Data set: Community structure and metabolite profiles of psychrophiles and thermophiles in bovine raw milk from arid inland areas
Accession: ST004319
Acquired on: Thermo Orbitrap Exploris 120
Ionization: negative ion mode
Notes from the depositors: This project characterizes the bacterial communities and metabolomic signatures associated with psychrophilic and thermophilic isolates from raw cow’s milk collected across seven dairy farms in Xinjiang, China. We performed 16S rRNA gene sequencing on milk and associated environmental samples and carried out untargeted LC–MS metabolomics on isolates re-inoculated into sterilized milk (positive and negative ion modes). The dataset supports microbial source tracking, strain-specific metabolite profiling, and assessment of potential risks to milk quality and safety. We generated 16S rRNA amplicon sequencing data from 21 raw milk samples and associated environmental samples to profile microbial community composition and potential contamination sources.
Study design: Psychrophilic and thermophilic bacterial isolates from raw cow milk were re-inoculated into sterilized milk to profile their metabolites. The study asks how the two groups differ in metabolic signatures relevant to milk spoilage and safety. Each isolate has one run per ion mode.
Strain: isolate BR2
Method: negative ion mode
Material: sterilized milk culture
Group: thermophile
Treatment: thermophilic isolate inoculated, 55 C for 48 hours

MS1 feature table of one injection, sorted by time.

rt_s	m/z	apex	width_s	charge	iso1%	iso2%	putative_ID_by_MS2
419	613.3920	4.1e5	25	-	-	-
419	642.4797	3.6e5	5	-	-	-
419	572.4373	3.3e5	3	1	42	-
420	712.4890	2.5e5	3	-	-	-
420	547.4054	9.5e5	2	1	27	-
420	114.9345	1.9e6	8	-	-	-
420	575.4735	3.2e5	15	-	-	-
420	873.5783	2.6e5	12	-	-	-
421	625.4168	8.8e5	2	1	36	-
421	433.2641	1.9e5	5	-	-	-
421	902.5261	1.9e5	11	-	-	-
421	761.5357	2.6e5	37	-	-	-
421	617.4670	1.9e5	2	-	-	-
422	590.4481	2.8e6	2	1	36	-
422	323.1547	8.4e5	3	1	18	-
422	580.3411	5.5e5	2	1	47	-
422	598.5075	4.5e5	20	-	-	-
422	769.5774	2.0e5	35	-	-	-
422	451.2750	1.4e6	5	1	39	16
422	118.9273	1.3e6	7	-	-	-
422	839.5016	5.1e5	2	1	59	-
423	497.2805	5.1e5	4	1	29	-
423	931.7109	3.2e5	20	-	-	-
423	886.5556	2.1e5	41	-	-	-
423	639.2030	4.2e5	36	-	-	-
423	707.2832	2.1e5	22	-	-	-
423	465.4325	2.0e5	32	-	-	-
424	605.4082	3.9e5	6	1	39	-
424	455.2673	2.0e5	2	-	-	-
424	447.0654	4.1e5	3	1	40	-
424	116.9233	3.1e5	6	-	-	-
424	861.6505	2.8e5	27	-	-	-
424	529.2824	2.3e6	3	1	33	8
424	930.6116	2.2e5	38	-	-	-
425	614.4483	2.6e5	2	-	-	-
425	718.4769	2.0e5	22	-	-	-
425	301.2183	1.6e6	2	1	21	-
425	602.4483	1.2e6	3	1	50	-
425	630.4789	5.3e5	4	-	-	-
425	633.4944	2.4e5	2	-	-	-
425	397.2030	2.2e5	22	-	-	-
425	493.0710	2.1e5	2	-	-	-
425	369.2438	2.7e6	3	1	22	-	C24H33O3-
425	395.3904	8.9e5	37	1	32	-
425	377.2418	2.9e5	7	-	-	-
425	589.4877	2.6e5	24	-	-	-
425	983.5416	2.2e5	31	-	-	-
425	467.4484	2.2e5	21	-	-	-
426	574.4531	1.3e6	3	1	34	-
426	618.4795	3.1e6	3	1	40	-
426	604.4628	9.3e5	2	1	45	-
426	381.2082	6.7e5	8	-	-	-	C24H29O4-
426	434.0479	5.6e5	5	1	32	70
427	118.9273	1.5e6	3	-	-	-
427	620.4845	3.4e5	3	-	-	-
427	299.2600	4.7e5	6	-	-	-
427	909.5821	2.2e5	15	-	-	-
428	591.4322	2.2e6	3	1	38	10
428	424.3313	4.6e6	5	1	17	-
428	116.9332	4.2e5	14	-	-	-
429	423.3279	1.4e7	5	-	-	-	C29H43O2-
429	586.4532	1.2e6	3	1	43	-
429	695.5004	2.0e5	5	1	58	-
429	295.2652	5.9e5	5	-	-	-
429	686.4743	2.0e5	7	-	-	-
429	767.4289	1.9e5	5	1	59	-
430	356.1878	2.9e5	2	-	-	-
430	644.4957	3.1e5	3	-	-	-
430	627.5407	2.9e5	5	-	-	-
430	984.5449	2.0e5	26	-	-	-
431	801.5606	4.1e5	3	-	-	-
431	931.7113	3.2e5	9	-	-	-
431	873.7075	2.2e5	27	-	-	-
431	609.4942	1.9e6	2	1	44	14
431	616.4640	1.2e6	3	1	40	-
431	528.1838	3.8e5	21	-	-	-
431	916.8374	3.2e5	2	1	67	-
431	723.5812	2.1e5	2	-	-	-
431	277.2181	6.1e6	2	1	17	-	C18H29O2-
431	118.9273	1.8e6	5	-	-	-
431	116.9235	3.9e5	7	-	-	-
431	373.2063	3.3e5	3	-	-	-
431	519.0682	1.9e5	11	-	-	-
432	387.2914	7.2e6	8	1	28	5	C25H39O3-
432	717.4740	5.6e5	22	-	-	-
432	802.5634	4.4e5	5	-	-	-
432	687.4677	2.5e5	4	-	-	-
432	509.1715	2.3e5	3	-	-	-
432	327.2914	2.1e5	8	-	-	-
432	815.5012	1.3e7	2	1	47	17
432	533.4262	1.3e6	2	1	29	-
432	915.4264	3.6e5	2	1	65	-
432	449.2954	2.5e5	9	-	-	-
433	325.2183	2.6e6	2	1	25	-	C22H29O2-
433	841.5161	3.5e5	3	1	45	-
433	377.2418	2.5e5	1	-	-	-
434	640.2038	2.0e5	41	-	-	-
434	527.1822	7.8e5	25	-	-	-
434	630.4789	1.9e5	4	-	-	-
434	118.9331	6.0e5	13	-	-	-
434	116.9233	4.4e5	4	-	-	-
434	118.9273	1.9e6	3	-	-	-
434	588.4689	2.8e5	6	-	-	-
435	600.4690	1.2e6	3	1	39	-
435	399.2765	2.1e5	3	-	-	-
435	511.0975	2.0e5	16	-	-	-
435	149.0099	3.7e5	3	-	-	-
435	902.5266	2.0e5	17	-	-	-
436	239.0604	2.0e7	3	-	-	-
436	223.0290	7.1e6	3	-	-	-
436	165.0413	3.6e6	3	-	-	-
436	240.0592	2.8e6	2	1	9	-
436	507.1233	2.4e6	3	1	47	31
436	497.0945	1.0e6	2	1	39	57
436	224.0277	9.2e5	2	-	-	-
436	225.0258	7.7e5	2	-	-	-
436	166.0409	4.0e5	3	-	-	-
436	167.0382	2.8e5	2	-	-	-
436	517.2625	2.2e5	35	-	-	-
436	533.1208	1.9e5	10	-	-	-
436	241.0572	2.2e6	2	-	-	-
436	118.9273	1.8e6	5	-	-	-
436	816.4504	2.2e5	9	-	-	-
436	959.7440	1.9e5	32	-	-	-
436	655.1617	1.2e6	6	1	60	43
437	351.2037	4.2e6	2	1	20	6
437	313.0794	1.5e6	5	1	27	16
437	305.1983	1.3e6	3	1	16	-
437	353.1748	4.3e5	2	-	-	-
437	341.1748	3.1e5	2	-	-	-
437	363.2038	5.7e6	3	1	22	7
437	317.1983	1.2e6	3	1	21	-	C16H29O6-
438	353.3433	5.9e5	19	1	28	-
438	355.2287	4.7e5	2	-	-	-
438	401.2342	2.2e5	3	-	-	-
438	377.2418	2.3e5	3	-	-	-
438	658.1601	2.2e5	5	-	-	-
438	961.6088	2.2e5	10	1	74	-
438	575.4372	3.8e5	3	-	-	-
439	265.2181	4.9e5	3	-	-	-
439	618.4798	3.2e5	3	-	-	-
439	564.3462	1.8e6	3	1	42	-
439	900.7336	2.3e5	15	1	59	-
439	673.5647	2.2e5	3	-	-	-
439	227.2023	1.9e6	3	1	15	-
439	866.8211	3.3e5	3	1	60	-
439	323.1907	3.1e5	3	-	-	-
440	559.4783	1.8e6	3	1	37	11
440	116.9236	5.0e5	8	-	-	-
440	751.5442	2.8e5	2	1	53	-
440	915.6036	2.8e5	7	-	-	-
441	409.2262	2.2e5	2	-	-	-
441	633.4396	2.5e5	6	1	45	-
441	349.2422	2.1e5	4	-	-	-
441	137.8923	2.0e5	20	-	-	-
441	519.4113	2.7e5	3	-	-	-
444	605.4082	1.6e6	5	1	41	13	C35H57O8-
444	116.9237	5.3e5	11	-	-	-
444	723.3443	2.6e5	3	-	-	-
444	377.2418	2.3e5	3	-	-	-
444	817.5171	5.2e5	3	1	47	-
444	655.4239	3.5e5	3	1	53	-
444	602.4841	2.3e5	4	-	-	-
444	990.7713	2.1e5	9	-	-	-
445	681.2990	6.2e5	2	1	40	-
446	459.3518	2.0e5	9	-	-	-
447	575.4371	7.1e5	2	1	42	-
447	339.2337	4.3e7	2	1	26	3
448	254.2214	3.7e5	3	-	-	-
448	585.4942	9.5e5	3	-	-	-
